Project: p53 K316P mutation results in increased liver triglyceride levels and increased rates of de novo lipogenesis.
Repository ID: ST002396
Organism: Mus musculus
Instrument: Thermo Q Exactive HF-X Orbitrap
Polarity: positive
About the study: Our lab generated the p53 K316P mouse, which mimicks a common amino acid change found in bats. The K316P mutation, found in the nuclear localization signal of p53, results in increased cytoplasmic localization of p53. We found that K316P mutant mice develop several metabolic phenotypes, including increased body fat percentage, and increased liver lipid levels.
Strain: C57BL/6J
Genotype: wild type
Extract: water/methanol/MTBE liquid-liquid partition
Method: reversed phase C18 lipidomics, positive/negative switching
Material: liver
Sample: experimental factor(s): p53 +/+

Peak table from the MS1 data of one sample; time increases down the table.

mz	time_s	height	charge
767.539	694	5.6e6	-
794.687	694	4.8e6	-
602.549	694	3.8e6	-
638.608	694	3.4e6	-
604.602	694	2.3e6	-
728.579	694	2.3e6	-
750.559	694	2.1e6	-
698.594	694	1.9e6	1
1189.766	694	1.8e6	1
709.515	694	1.8e6	-
324.326	694	1.3e6	-
437.362	694	1.3e6	-
765.578	694	1.1e6	-
848.769	694	1.1e6	-
659.593	694	1.1e6	-
287.237	695	1.8e7	1
269.226	695	1.3e7	1
666.640	695	9.8e6	-
683.597	695	8.7e6	1
671.563	695	6.3e6	1
1090.761	695	5.9e6	-
648.629	695	4.0e6	-
203.180	695	3.4e6	-
829.690	695	2.9e6	1
588.573	695	2.6e6	-
832.624	695	2.3e6	-
876.800	695	2.2e6	-
898.786	695	1.9e6	1
387.290	695	1.4e6	-
425.326	695	1.4e6	-
840.574	695	1.0e6	-
589.481	695	9.2e5	-
881.756	695	7.6e5	-
802.573	697	1.5e7	1
803.668	697	7.5e6	1
852.684	697	5.2e6	-
420.324	697	4.9e6	-
1262.050	697	4.2e6	1
824.556	697	4.2e6	1
778.656	697	4.1e6	1
680.583	697	3.3e6	-
619.565	697	3.2e6	-
1288.064	697	2.3e6	1
875.789	697	2.3e6	-
616.603	697	1.5e6	-
862.672	697	1.5e6	-
388.394	697	1.5e6	-
343.296	697	1.4e6	-
425.363	697	1.4e6	-
849.707	697	1.4e6	-
549.488	697	1.3e6	-
531.406	697	1.3e6	-
721.597	697	1.1e6	-
371.327	697	9.5e5	-
880.745	697	7.7e5	-
551.504	698	2.6e7	1
591.497	698	2.1e7	1
744.627	698	9.6e6	1
595.530	698	9.2e6	1
718.611	698	8.0e6	-
586.541	698	5.6e6	-
1186.020	698	5.1e6	1
265.253	698	3.1e6	-
753.566	698	2.6e6	-
607.470	698	2.4e6	-
823.638	698	2.1e6	-
439.378	698	2.1e6	-
873.774	698	1.9e6	-
900.801	698	1.9e6	1
1108.778	698	1.9e6	-
411.347	698	1.7e6	-
327.253	698	9.8e5	-
241.236	698	8.6e5	-
730.573	699	2.5e7	1
659.502	699	2.2e7	1
1212.036	699	2.1e7	1
1238.051	699	1.5e7	1
640.624	699	1.4e7	1
621.546	699	9.5e6	-
622.547	699	6.8e6	1
622.613	699	6.3e6	1
589.555	699	3.8e6	-
365.268	699	3.5e6	-
704.558	699	3.3e6	-
914.661	699	2.6e6	1
726.624	699	2.3e6	-
383.316	699	2.0e6	-
392.293	699	1.7e6	-
628.500	699	1.7e6	-
607.392	699	1.6e6	-
896.771	699	1.4e6	1
565.520	699	1.4e6	-
902.815	699	1.4e6	-
712.609	699	1.1e6	-
877.804	699	1.1e6	-
740.677	699	1.1e6	-
752.640	701	1.2e7	1
365.305	701	7.6e6	-
561.524	701	7.0e6	-
848.616	701	5.3e6	-
590.588	701	4.0e6	-
918.695	701	2.8e6	-
467.410	701	2.3e6	-
290.269	701	9.8e5	-
904.689	701	9.2e5	-
629.551	702	2.4e7	1
732.586	702	2.0e7	1
670.546	702	1.9e7	-
888.645	702	1.8e7	-
664.588	702	1.7e7	-
641.586	702	1.3e7	1
367.321	702	9.0e6	-
737.568	702	7.1e6	1
736.558	702	6.4e6	-
864.646	702	6.4e6	1
647.561	702	6.3e6	-
854.604	702	5.9e6	-
770.645	702	5.1e6	1
754.573	702	4.3e6	-
340.394	702	2.0e6	-
654.568	702	1.6e6	-
591.570	703	1.3e7	1
706.574	703	7.2e6	-
776.592	705	2.7e7	1
1605.317	705	1.8e7	-
1653.322	705	1.1e7	-
1679.345	705	8.8e6	1
529.462	705	8.4e6	-
310.310	705	7.2e6	1
756.587	705	7.1e6	1
566.551	705	5.6e6	-
652.598	705	4.6e6	-
1091.765	705	4.6e6	-
1595.262	705	4.5e6	-
1621.259	705	2.7e6	-
913.609	705	2.1e6	-
1655.343	706	1.2e7	1
1633.380	706	9.3e6	-
1571.250	706	6.2e6	1
477.394	707	1.1e7	1
839.702	707	9.5e6	1
1640.325	707	7.1e6	-
218.675	709	5.6e6	-
762.639	709	3.5e6	-
850.633	709	3.0e6	-
1585.820	710	9.5e6	2
758.606	710	9.0e6	1
1614.801	710	5.4e6	2
610.594	710	4.9e6	1
1602.800	710	4.6e6	-
226.120	710	4.6e6	-
617.588	710	4.5e6	-
1569.236	710	3.8e6	1
1593.227	710	3.4e6	-
1548.249	710	3.1e6	-
1593.810	710	2.9e6	-
1596.821	711	1.1e7	1
1612.286	711	8.5e6	1
646.613	711	8.2e6	1
1202.978	711	4.7e6	2
1588.296	711	3.3e6	-
814.126	711	3.0e6	-
886.586	711	2.6e6	-
824.618	713	1.7e7	-
1561.261	713	8.4e6	1
683.600	713	6.1e6	1
647.562	713	5.4e6	1
1545.235	713	5.3e6	1
558.562	713	4.6e6	-
665.593	713	3.5e6	-
766.551	713	3.5e6	-
1583.243	713	3.3e6	-
1609.330	713	3.3e6	2
630.555	713	3.1e6	-
1216.489	713	3.0e6	-
262.253	714	1.5e7	1
620.598	714	1.4e7	1
1619.332	714	1.3e7	1
584.577	714	1.1e7	1
616.565	714	9.9e6	-
876.686	714	8.9e6	1
852.686	714	6.9e6	-
626.586	714	6.8e6	1
808.622	714	5.9e6	-
894.694	714	5.7e6	1
796.582	714	5.5e6	1
594.583	714	4.9e6	-
801.623	714	4.4e6	-
777.599	714	3.6e6	-
740.642	714	3.5e6	1
379.285	714	3.3e6	-
636.558	714	3.0e6	-
877.638	714	2.6e6	-
565.568	714	2.4e6	-
684.568	714	2.1e6	-
744.555	714	1.9e6	-
280.264	714	1.6e6	-
668.596	715	1.3e7	1
848.639	715	1.3e7	1
655.568	715	1.0e7	1
